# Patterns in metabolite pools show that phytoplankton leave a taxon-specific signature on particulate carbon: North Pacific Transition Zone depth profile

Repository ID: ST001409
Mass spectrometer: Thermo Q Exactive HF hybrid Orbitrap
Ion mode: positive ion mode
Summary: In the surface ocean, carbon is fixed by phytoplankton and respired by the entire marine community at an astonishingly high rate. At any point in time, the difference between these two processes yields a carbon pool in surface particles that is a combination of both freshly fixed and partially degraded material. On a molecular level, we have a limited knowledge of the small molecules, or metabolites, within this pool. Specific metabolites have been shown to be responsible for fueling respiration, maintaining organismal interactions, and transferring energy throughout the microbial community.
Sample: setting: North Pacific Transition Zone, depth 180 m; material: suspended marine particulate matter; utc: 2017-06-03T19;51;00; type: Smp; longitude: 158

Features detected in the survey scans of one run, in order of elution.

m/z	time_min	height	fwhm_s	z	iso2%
177.102	3.81	3.2e4	13	-	-
230.248	3.81	2.7e4	6	-	-
456.657	3.81	2.5e4	6	-	-
280.169	3.83	3.8e4	44	-	-
196.145	3.84	4.7e4	114	-	-
192.138	3.84	2.7e4	15	-	-
498.647	3.84	2.6e4	10	-	-
164.071	3.84	2.6e4	9	-	-
339.345	3.86	1.2e5	236	-	-
421.233	3.86	3.4e4	49	-	-
155.107	3.86	3.0e4	17	-	-
240.123	3.86	2.9e4	15	-	-
211.300	3.87	3.5e4	53	-	-
270.279	3.87	3.2e4	29	-	-
212.895	3.87	3.1e4	25	-	-
152.118	3.89	4.1e4	110	-	-
161.082	3.89	3.5e4	20	-	-
220.133	3.89	3.3e4	13	-	-
361.603	3.89	3.3e4	7	-	-
208.119	3.89	2.5e4	6	-	-
164.101	3.90	9.5e4	15	-	-
195.124	3.90	5.7e4	110	-	-
581.146	3.90	3.5e4	12	-	-
262.144	3.90	3.2e4	82	-	-
184.108	3.90	2.9e4	12	-	-
169.108	3.90	2.9e4	18	-	-
388.197	3.90	2.9e4	30	-	-
180.121	3.90	2.8e4	7	-	-
127.070	3.92	7.4e4	68	-	-
328.202	3.92	4.2e4	135	-	-
203.129	3.92	3.2e4	65	-	-
487.655	3.92	3.1e4	6	-	-
220.119	3.92	2.9e4	12	-	-
180.159	3.92	2.6e4	6	-	-
336.147	3.92	2.5e4	5	-	-
147.055	3.95	4.7e4	45	-	-
318.170	3.95	3.8e4	37	-	-
144.077	3.95	3.8e4	22	-	-
249.154	3.95	3.6e4	14	-	-
176.093	3.98	4.2e4	83	-	-
164.107	3.98	4.1e4	36	-	-
117.103	3.98	4.0e4	117	-	-
93.045	3.99	5.2e4	46	-	-
97.065	3.99	3.8e4	61	-	-
140.107	3.99	3.3e4	7	-	-
300.144	3.99	2.7e4	9	-	-
120.081	3.99	2.7e4	27	-	-
172.091	4.01	1.2e5	12	-	-
423.120	4.01	3.2e4	84	-	-
147.092	4.01	3.1e4	26	-	-
167.101	4.01	3.0e4	26	-	-
121.076	4.01	2.6e4	6	-	-
284.295	4.03	3.7e4	155	-	-
130.061	4.03	3.2e4	72	-	-
149.107	4.03	2.9e4	37	-	-
154.061	4.03	2.8e4	16	-	-
240.123	4.03	2.8e4	8	-	-
132.077	4.03	2.8e4	32	-	-
361.603	4.03	2.8e4	17	-	-
188.118	4.04	3.7e4	24	-	-
140.071	4.04	3.3e4	76	-	-
209.129	4.04	3.1e4	17	-	-
382.200	4.04	2.7e4	7	-	-
243.135	4.04	2.5e4	6	-	-
113.060	4.04	2.5e4	5	-	-
350.612	4.06	4.4e4	77	-	-
166.050	4.06	2.5e4	17	-	-
484.058	4.09	3.7e4	106	-	-
156.138	4.09	2.8e4	11	-	-
278.248	4.09	2.6e4	23	-	-
209.103	4.09	2.5e4	8	-	-
188.128	4.13	3.4e4	39	-	-
429.279	4.13	3.3e4	10	-	-
154.086	4.13	2.9e4	15	-	-
153.091	4.15	2.7e4	14	-	-
168.102	4.15	2.6e4	14	-	-
187.097	4.16	3.9e4	50	-	-
330.264	4.16	2.5e4	13	-	-
258.169	4.16	2.4e4	6	-	-
209.103	4.18	3.0e4	6	-	-
133.076	4.19	3.7e4	85	-	-
206.129	4.19	3.0e4	19	-	-
155.107	4.19	2.9e4	15	-	-
115.087	4.21	8.0e4	21	-	-
214.119	4.21	2.5e4	12	-	-
85.040	4.22	1.1e5	16	-	-
264.160	4.22	3.0e4	19	-	-
492.324	4.22	2.6e4	10	-	-
160.087	4.22	2.6e4	17	-	-
105.034	4.22	2.4e4	17	-	-
213.094	4.24	1.1e5	5	-	-
242.284	4.24	3.6e4	25	-	-
272.150	4.24	3.5e4	51	-	-
184.108	4.24	3.1e4	22	-	-
158.097	4.24	2.8e4	17	-	-
121.076	4.24	2.5e4	8	-	-
146.093	4.26	1.0e5	19	-	-
120.102	4.26	5.8e4	10	-	-
211.108	4.26	3.1e4	50	-	-
220.133	4.26	2.7e4	20	-	-
